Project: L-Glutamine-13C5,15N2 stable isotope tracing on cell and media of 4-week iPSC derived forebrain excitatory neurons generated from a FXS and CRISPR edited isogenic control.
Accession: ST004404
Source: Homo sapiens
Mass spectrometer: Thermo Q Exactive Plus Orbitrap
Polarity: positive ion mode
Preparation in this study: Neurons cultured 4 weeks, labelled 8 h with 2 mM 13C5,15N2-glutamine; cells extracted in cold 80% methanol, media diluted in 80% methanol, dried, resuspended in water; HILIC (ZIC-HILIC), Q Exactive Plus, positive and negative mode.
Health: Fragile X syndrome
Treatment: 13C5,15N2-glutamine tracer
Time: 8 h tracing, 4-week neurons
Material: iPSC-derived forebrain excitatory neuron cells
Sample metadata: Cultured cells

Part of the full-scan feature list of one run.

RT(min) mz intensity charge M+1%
15.28 213.148 4.5e4 - -
15.28 238.180 4.1e4 - -
15.28 159.100 4.1e4 - -
15.28 429.279 3.9e4 - -
15.28 141.091 3.4e4 - -
15.31 196.126 5.1e4 - -
15.31 209.190 4.2e4 - -
15.31 475.956 4.0e4 - -
15.31 284.927 3.8e4 - -
15.33 241.180 5.3e4 - -
15.33 211.096 4.7e4 - -
15.33 136.112 3.6e4 - -
15.33 244.934 3.6e4 - -
15.36 274.994 6.4e4 - -
15.36 130.106 5.1e4 - -
15.36 209.154 5.0e4 - -
15.36 164.093 5.0e4 - -
15.36 170.092 4.6e4 - -
15.36 290.269 4.4e4 - -
15.36 126.074 4.3e4 - -
15.36 206.190 4.3e4 - -
15.36 200.237 3.7e4 - -
15.36 140.021 3.7e4 - -
15.38 124.044 1.1e5 - -
15.38 208.170 5.3e4 - -
15.38 121.101 3.5e4 - -
15.38 198.149 3.5e4 - -
15.38 103.131 3.1e4 - -
15.40 375.937 9.5e4 - -
15.40 150.066 4.3e4 - -
15.43 162.929 7.9e4 - -
15.43 84.064 5.0e4 - -
15.43 185.128 4.6e4 - -
15.43 110.097 4.4e4 - -
15.43 127.059 4.2e4 - -
15.43 199.015 3.3e4 - -
15.45 98.080 5.8e4 - -
15.45 186.149 5.0e4 - -
15.45 232.118 4.9e4 - -
15.45 389.345 4.5e4 - -
